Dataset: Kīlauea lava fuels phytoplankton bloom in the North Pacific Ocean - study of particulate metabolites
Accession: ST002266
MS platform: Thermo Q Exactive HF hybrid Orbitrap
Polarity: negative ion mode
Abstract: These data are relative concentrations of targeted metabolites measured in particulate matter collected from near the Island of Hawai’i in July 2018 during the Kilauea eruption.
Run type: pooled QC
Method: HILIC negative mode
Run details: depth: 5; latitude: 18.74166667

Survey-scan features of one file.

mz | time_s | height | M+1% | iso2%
358.8564 | 545 | 1.0e5 | - | -
260.8117 | 545 | 6.9e4 | - | -
219.8978 | 546 | 2.4e5 | - | -
368.6476 | 546 | 2.1e5 | - | -
114.0550 | 546 | 1.5e5 | - | -
233.1547 | 546 | 8.7e4 | - | -
382.7111 | 546 | 8.2e4 | - | -
96.9590 | 546 | 7.1e4 | - | -
389.6695 | 547 | 3.3e5 | - | -
375.6053 | 547 | 3.2e5 | - | -
255.8820 | 547 | 1.7e5 | - | -
322.7276 | 547 | 1.0e5 | - | -
198.8246 | 547 | 6.9e4 | - | -
199.1699 | 548 | 1.0e5 | - | -
98.0236 | 548 | 8.1e4 | - | -
61.0270 | 549 | 1.8e5 | - | -
115.0390 | 549 | 9.7e4 | - | -
118.9653 | 549 | 8.2e4 | - | -
103.9978 | 549 | 7.8e4 | - | -
270.7384 | 549 | 6.9e4 | - | -
282.0849 | 550 | 1.6e5 | - | -
182.8400 | 550 | 6.9e4 | - | -
216.8979 | 550 | 6.7e4 | - | -
258.7826 | 551 | 1.3e5 | - | -
158.0076 | 552 | 2.0e5 | - | -
157.0151 | 553 | 2.9e5 | - | -
141.0007 | 553 | 2.2e5 | - | -
206.1630 | 553 | 7.3e4 | - | -
210.0594 | 554 | 3.3e5 | - | -
256.7846 | 554 | 9.0e4 | - | -
283.6293 | 554 | 8.5e4 | - | -
107.0492 | 554 | 8.4e4 | - | -
117.0910 | 554 | 8.3e4 | - | -
214.0803 | 555 | 2.9e5 | - | -
115.0754 | 555 | 2.6e5 | - | -
60.9567 | 555 | 1.9e5 | - | -
133.0174 | 555 | 1.0e5 | - | -
266.7414 | 556 | 1.4e5 | - | -
92.0494 | 556 | 1.2e5 | - | -
142.0866 | 556 | 9.1e4 | - | -
106.0400 | 557 | 3.0e5 | - | -
560.8764 | 557 | 1.7e5 | - | -
268.0716 | 557 | 1.1e5 | - | -
172.9763 | 557 | 9.3e4 | - | -
117.0184 | 557 | 7.1e4 | - | -
242.1035 | 557 | 7.1e4 | - | -
102.9876 | 558 | 1.5e5 | - | -
117.9277 | 558 | 1.1e5 | - | -
61.0170 | 559 | 3.3e5 | - | -
87.0440 | 559 | 2.7e5 | - | -
206.9523 | 559 | 1.1e5 | - | -
60.9751 | 559 | 8.7e4 | - | -
134.9810 | 559 | 8.1e4 | - | -
140.0709 | 559 | 7.2e4 | - | -
239.1402 | 560 | 1.4e5 | - | -
77.9685 | 560 | 9.8e4 | - | -
211.2818 | 560 | 7.2e4 | - | -
148.9611 | 561 | 2.6e5 | - | -
132.9834 | 561 | 2.4e5 | - | -
134.9597 | 561 | 1.6e5 | - | -
75.9934 | 561 | 1.4e5 | - | -
156.9425 | 561 | 1.3e5 | - | -
84.0079 | 561 | 8.5e4 | - | -
174.9406 | 561 | 8.5e4 | - | -
96.9590 | 561 | 7.7e4 | - | -
105.9349 | 561 | 7.2e4 | - | -
60.9670 | 562 | 3.1e5 | - | -
170.9963 | 562 | 2.9e5 | - | -
76.9902 | 562 | 1.6e5 | - | -
102.0549 | 562 | 1.3e5 | - | -
283.6377 | 562 | 1.0e5 | - | -
148.1124 | 562 | 6.2e4 | - | -
214.0805 | 563 | 2.7e5 | - | -
257.7340 | 563 | 1.4e5 | - | -
259.7319 | 563 | 1.3e5 | - | -
195.9055 | 563 | 1.1e5 | - | -
240.8710 | 563 | 1.1e5 | - | -
214.8327 | 563 | 1.0e5 | - | -
238.8700 | 563 | 8.9e4 | - | -
212.8345 | 563 | 6.6e4 | - | -
222.9299 | 564 | 9.4e4 | - | -
133.9842 | 564 | 8.1e4 | - | -
151.0393 | 564 | 7.1e4 | - | -
190.9183 | 564 | 7.0e4 | - | -
190.9746 | 564 | 6.1e4 | - | -
121.0285 | 565 | 2.6e5 | - | -
213.7836 | 565 | 1.6e5 | - | -
211.7862 | 565 | 1.2e5 | - | -
103.9979 | 565 | 1.1e5 | - | -
150.9373 | 565 | 9.1e4 | - | -
78.9657 | 565 | 8.9e4 | - | -
99.9247 | 565 | 7.3e4 | - | -
129.0548 | 565 | 6.5e4 | - | -
106.0400 | 566 | 2.7e5 | - | -
258.9826 | 566 | 1.3e5 | - | -
215.7812 | 566 | 1.3e5 | - | -
101.0233 | 566 | 1.2e5 | - | -
180.0662 | 566 | 1.2e5 | - | -
72.9919 | 566 | 8.6e4 | - | -
109.0397 | 566 | 7.9e4 | - | -
222.7909 | 566 | 7.0e4 | - | -
125.8992 | 567 | 3.4e5 | - | -
178.8146 | 567 | 2.1e5 | - | -
414.1639 | 567 | 1.9e5 | - | -
127.8964 | 567 | 1.4e5 | - | -
350.8676 | 567 | 1.3e5 | - | -
260.9807 | 568 | 1.4e5 | - | -
176.8168 | 568 | 1.3e5 | - | -
180.8125 | 568 | 1.0e5 | - | -
115.0027 | 568 | 5.5e4 | - | -
206.1629 | 569 | 7.6e4 | - | -
61.0269 | 570 | 1.7e5 | - | -
129.0911 | 570 | 1.0e5 | - | -
71.0126 | 570 | 9.6e4 | - | -
212.8725 | 570 | 8.5e4 | - | -
88.0029 | 570 | 5.9e4 | - | -
173.8282 | 571 | 1.2e5 | - | -
60.9791 | 571 | 7.6e4 | - | -
256.0597 | 571 | 7.2e4 | - | -
138.8745 | 572 | 1.9e5 | - | -
253.0932 | 572 | 1.8e5 | - | -
136.8766 | 572 | 1.5e5 | - | -
258.8374 | 572 | 1.2e5 | - | -
166.9274 | 572 | 1.0e5 | - | -
291.0672 | 573 | 2.2e5 | - | -
170.9132 | 573 | 9.6e4 | - | -
60.9739 | 573 | 9.5e4 | - | -
173.0816 | 573 | 9.4e4 | - | -
254.8364 | 573 | 7.4e4 | - | -
179.0556 | 574 | 1.2e5 | - | -
135.8939 | 575 | 3.5e5 | - | -
230.8016 | 575 | 1.3e5 | - | -
252.8386 | 575 | 1.2e5 | - | -
60.9571 | 576 | 1.2e5 | - | -
255.8376 | 576 | 9.3e4 | - | -
184.8936 | 576 | 8.0e4 | - | -
61.0095 | 576 | 7.5e4 | - | -
250.1453 | 576 | 6.8e4 | - | -
159.9047 | 577 | 3.5e5 | - | -
61.0170 | 577 | 2.5e5 | - | -
214.0805 | 577 | 2.4e5 | - | -
170.8326 | 577 | 1.5e5 | - | -
417.1807 | 577 | 1.1e5 | - | -
182.9296 | 577 | 1.1e5 | - | -
168.9159 | 577 | 8.8e4 | - | -
168.8357 | 577 | 8.7e4 | - | -
290.0738 | 577 | 7.2e4 | - | -
107.0492 | 577 | 6.9e4 | - | -
149.0447 | 577 | 5.0e4 | - | -
257.8373 | 577 | 4.5e4 | - | -
256.8363 | 578 | 9.0e4 | - | -
172.8298 | 578 | 5.9e4 | - | -
293.1765 | 578 | 9.3e4 | - | -
61.0043 | 578 | 8.6e4 | - | -
233.1546 | 578 | 5.8e4 | - | -
175.8394 | 578 | 4.9e4 | - | -
137.8910 | 579 | 1.2e5 | - | -
186.8823 | 579 | 1.1e5 | - | -
190.8765 | 579 | 5.6e4 | - | -
188.9030 | 579 | 4.4e4 | - | -
230.9040 | 580 | 3.0e5 | - | -
232.9013 | 580 | 1.6e5 | - | -
89.0233 | 580 | 1.0e5 | - | -
188.8793 | 580 | 9.5e4 | - | -
231.9042 | 580 | 9.1e4 | - | -
328.1692 | 580 | 7.7e4 | - | -
98.0237 | 580 | 6.4e4 | - | -
161.0449 | 580 | 5.9e4 | - | -
224.8119 | 581 | 1.4e5 | - | -
206.8456 | 581 | 7.5e4 | - | -
176.8428 | 581 | 7.5e4 | - | -
127.0755 | 582 | 1.2e5 | - | -
231.8029 | 582 | 7.9e4 | - | -
140.0708 | 582 | 5.9e4 | - | -
171.0657 | 583 | 2.8e5 | - | -
202.0134 | 583 | 8.0e4 | - | -
222.8151 | 583 | 6.8e4 | - | -
261.9574 | 583 | 6.7e4 | - | -
102.0549 | 583 | 6.2e4 | - | -
333.0446 | 583 | 6.0e4 | - | -
61.0274 | 584 | 1.0e5 | - | -
229.0484 | 584 | 1.0e5 | - | -
181.0475 | 584 | 8.4e4 | - | -
130.9564 | 584 | 8.2e4 | - | -
228.8044 | 584 | 6.5e4 | - | -
107.0353 | 585 | 2.4e5 | - | -
132.0558 | 585 | 1.6e5 | - | -
91.0290 | 585 | 1.1e5 | - | -
120.0558 | 585 | 1.1e5 | - | -
311.9126 | 585 | 1.1e5 | - | -
214.9446 | 585 | 7.2e4 | - | -
393.2786 | 585 | 6.1e4 | - | -
211.9311 | 586 | 1.9e5 | - | -
242.1037 | 586 | 1.2e5 | - | -
329.9231 | 586 | 9.8e4 | - | -
212.9284 | 586 | 9.7e4 | - | -
135.0290 | 586 | 9.6e4 | - | -
152.8713 | 586 | 7.9e4 | - | -
188.0924 | 586 | 7.4e4 | - | -
197.9756 | 586 | 5.5e4 | - | -
276.9321 | 587 | 1.2e5 | - | -
257.9251 | 587 | 8.8e4 | - | -
259.9212 | 587 | 7.4e4 | - | -
217.1080 | 587 | 6.7e4 | - | -
259.9604 | 587 | 6.1e4 | - | -
60.9670 | 588 | 1.8e5 | - | -
165.0398 | 588 | 1.1e5 | - | -
290.8712 | 588 | 9.0e4 | - | -
238.1281 | 588 | 7.7e4 | - | -
168.8315 | 589 | 2.6e5 | - | -
212.9477 | 589 | 2.2e5 | - | -
142.9164 | 589 | 1.6e5 | - | -
173.9569 | 589 | 5.7e4 | - | -
96.9837 | 589 | 5.4e4 | - | -
294.8888 | 589 | 5.3e4 | - | -
115.0027 | 589 | 4.3e4 | - | -
216.9341 | 590 | 2.6e5 | - | -
92.9588 | 590 | 2.6e5 | - | -
60.8695 | 590 | 2.0e5 | - | -
213.9407 | 590 | 1.6e5 | - | -
112.9845 | 590 | 1.5e5 | - | -
270.8989 | 590 | 1.1e5 | - | -
306.8632 | 590 | 8.8e4 | - | -
259.1305 | 590 | 7.2e4 | - | -
272.8961 | 590 | 6.1e4 | - | -
336.8992 | 591 | 1.6e5 | - | -
137.9396 | 592 | 1.0e5 | - | -
117.0183 | 592 | 9.9e4 | - | -
188.8476 | 592 | 5.0e4 | - | -
367.8863 | 592 | 5.0e4 | - | -
228.9174 | 593 | 2.2e5 | - | -
308.8603 | 593 | 2.0e5 | - | -
230.9146 | 593 | 1.6e5 | - | -
156.9969 | 593 | 1.3e5 | - | -
157.0360 | 593 | 1.2e5 | - | -
293.8915 | 593 | 1.0e5 | - | -
88.0393 | 593 | 9.1e4 | - | -
310.8575 | 593 | 8.9e4 | - | -
324.8381 | 593 | 6.1e4 | - | -
269.1146 | 593 | 5.7e4 | - | -
154.9466 | 594 | 3.3e5 | - | -
442.8674 | 594 | 1.2e5 | - | -
180.0443 | 594 | 5.9e4 | - | -
186.8823 | 594 | 5.6e4 | - | -
239.1402 | 594 | 5.3e4 | - | -
370.8693 | 595 | 3.5e5 | 31 | 26
233.9243 | 595 | 3.2e5 | 21 | -
346.8802 | 595 | 3.2e5 | - | -
178.8585 | 595 | 2.8e5 | - | -
234.9217 | 595 | 2.8e5 | - | -
138.8593 | 595 | 2.7e5 | - | -
268.9020 | 595 | 2.7e5 | - | -
257.9395 | 595 | 2.6e5 | - | -
174.8603 | 595 | 2.6e5 | - | -
424.8567 | 595 | 2.4e5 | - | -
123.9011 | 595 | 2.4e5 | - | -
289.9090 | 595 | 2.2e5 | - | -
140.8716 | 595 | 2.0e5 | - | -
176.8582 | 595 | 1.9e5 | - | -
182.8611 | 595 | 1.9e5 | - | -
96.9210 | 595 | 1.9e5 | - | -
169.0976 | 595 | 1.4e5 | - | -
234.8026 | 595 | 1.3e5 | - | -
430.8361 | 595 | 1.3e5 | - | -
179.8598 | 595 | 1.3e5 | - | -
290.9063 | 595 | 1.1e5 | - | -
182.8562 | 595 | 1.0e5 | - | -
233.8002 | 595 | 1.0e5 | - | -
172.8296 | 595 | 9.5e4 | - | -
112.9982 | 595 | 8.8e4 | - | -
180.8552 | 595 | 7.1e4 | - | -
444.8645 | 595 | 5.7e4 | - | -
250.9219 | 596 | 5.6e4 | - | -
605.5415 | 596 | 4.2e4 | - | -
114.9007 | 597 | 1.4e5 | - | -
187.0971 | 597 | 1.4e5 | - | -
156.0045 | 597 | 9.8e4 | - | -
110.9335 | 597 | 8.4e4 | - | -
132.0558 | 597 | 7.4e4 | - | -
108.9364 | 598 | 2.5e5 | - | -
311.1617 | 598 | 1.6e5 | - | -
214.9450 | 598 | 1.1e5 | - | -
227.7535 | 598 | 8.8e4 | - | -
312.8996 | 598 | 5.2e4 | - | -
222.9700 | 598 | 4.9e4 | - | -
190.8920 | 598 | 4.8e4 | - | -
110.8980 | 598 | 4.6e4 | - | -
60.9831 | 598 | 2.9e5 | - | -
200.0926 | 598 | 2.5e5 | - | -
240.7899 | 598 | 7.9e4 | - | -
280.0598 | 598 | 7.4e4 | - | -
304.0262 | 598 | 5.4e4 | - | -
168.8355 | 598 | 5.2e4 | - | -
68.9946 | 598 | 4.6e4 | - | -
413.9168 | 598 | 3.7e4 | - | -
182.0817 | 599 | 1.9e5 | - | -
60.8695 | 599 | 1.5e5 | - | -
167.0579 | 599 | 1.4e5 | - | -
302.0292 | 599 | 1.0e5 | - | -
214.0814 | 599 | 8.5e4 | - | -
60.9662 | 599 | 7.5e4 | - | -
626.1565 | 599 | 4.8e4 | - | -
192.8133 | 599 | 3.3e4 | - | -
127.0504 | 600 | 1.1e5 | - | -
168.0659 | 600 | 8.9e4 | - | -
159.0768 | 600 | 6.8e4 | - | -
226.0721 | 601 | 1.8e5 | - | -
342.0004 | 601 | 1.0e5 | - | -
120.9538 | 601 | 6.0e4 | - | -
260.7873 | 601 | 4.5e4 | - | -
137.9173 | 601 | 4.2e4 | - | -
128.9184 | 601 | 3.7e4 | - | -
206.8223 | 602 | 8.6e4 | - | -
84.0079 | 602 | 7.5e4 | - | -
190.8764 | 602 | 4.7e4 | - | -
190.8164 | 603 | 4.4e4 | - | -
202.8281 | 604 | 1.0e5 | - | -
314.7262 | 604 | 9.5e4 | - | -
262.7843 | 604 | 6.9e4 | - | -
168.9158 | 604 | 6.3e4 | - | -
61.0092 | 604 | 4.2e4 | - | -
357.9552 | 605 | 9.4e4 | - | -
135.9203 | 605 | 4.7e4 | - | -
508.8138 | 605 | 4.4e4 | - | -
190.8919 | 605 | 3.6e4 | - | -
192.8890 | 605 | 3.3e4 | - | -
431.8364 | 605 | 2.9e4 | - | -
204.8251 | 606 | 1.2e5 | - | -
179.0556 | 606 | 5.3e4 | - | -
115.0390 | 606 | 5.0e4 | - | -
247.0609 | 607 | 1.1e5 | - | -
116.8988 | 607 | 5.8e4 | - | -
60.9570 | 607 | 5.7e4 | - | -
312.7293 | 607 | 4.3e4 | - | -
107.0352 | 608 | 1.9e5 | - | -
264.7814 | 608 | 5.7e4 | - | -
352.8588 | 608 | 4.9e4 | - | -
259.1303 | 608 | 4.7e4 | - | -
159.0664 | 608 | 4.6e4 | - | -
171.1385 | 609 | 3.1e4 | - | -
193.8134 | 610 | 2.6e5 | - | -
143.0453 | 610 | 1.6e5 | - | -
78.9579 | 610 | 5.0e4 | - | -
355.9582 | 611 | 8.5e4 | - | -
61.0169 | 611 | 7.2e4 | - | -
81.0446 | 611 | 6.5e4 | - | -
105.0182 | 611 | 5.8e4 | - | -
198.0437 | 611 | 5.1e4 | - | -
75.9934 | 611 | 2.8e4 | - | -
61.1147 | 612 | 9.7e4 | - | -
415.9139 | 612 | 7.0e4 | - | -
293.1763 | 612 | 3.1e4 | - | -
248.9347 | 613 | 2.3e5 | - | -
155.0107 | 613 | 2.2e5 | - | -
245.0434 | 613 | 2.2e5 | - | -
250.9316 | 613 | 1.8e5 | - | -
215.0327 | 613 | 3.1e4 | - | -
285.0460 | 614 | 8.5e4 | - | -
306.8806 | 614 | 7.3e4 | - | -
247.0406 | 614 | 6.8e4 | - | -
180.9309 | 614 | 6.3e4 | - | -
252.9290 | 614 | 5.8e4 | - | -
308.8780 | 614 | 5.8e4 | - | -
199.0372 | 614 | 5.4e4 | - | -
168.0496 | 614 | 2.8e4 | - | -
212.9573 | 614 | 6.4e4 | - | -
61.0271 | 614 | 4.9e4 | - | -
417.9111 | 614 | 3.4e4 | - | -
238.1282 | 614 | 3.0e4 | - | -
60.9830 | 615 | 1.4e5 | - | -
130.8603 | 615 | 4.4e4 | - | -
156.8861 | 615 | 4.1e4 | - | -
190.8162 | 615 | 3.1e4 | - | -
283.1305 | 616 | 5.4e4 | - | -
157.0611 | 616 | 4.8e4 | - | -
288.9179 | 616 | 2.5e4 | - | -
327.1204 | 617 | 9.4e4 | - | -
292.0705 | 617 | 6.9e4 | - | -
128.5152 | 617 | 3.7e4 | - | -
274.8813 | 617 | 3.0e4 | - | -
328.1690 | 617 | 2.8e4 | - | -
210.0593 | 618 | 6.1e4 | - | -
130.5035 | 618 | 4.3e4 | - | -
318.7202 | 618 | 4.1e4 | - | -
250.0497 | 618 | 3.6e4 | - | -
194.8036 | 618 | 3.6e4 | - | -
187.0607 | 619 | 1.7e5 | - | -
197.0680 | 619 | 4.1e4 | - | -
227.7563 | 619 | 3.6e4 | - | -
209.0666 | 619 | 3.5e4 | - | -
99.0076 | 620 | 5.7e4 | - | -
249.0575 | 620 | 3.3e4 | - | -
193.8132 | 620 | 2.5e4 | - | -
246.1097 | 620 | 2.1e4 | - | -
108.9009 | 621 | 7.0e4 | - | -
60.9834 | 622 | 9.5e4 | - | -
140.0014 | 622 | 9.2e4 | - | -
61.0011 | 622 | 7.8e4 | - | -
550.7703 | 622 | 2.6e4 | - | -
92.0243 | 623 | 5.7e4 | - | -
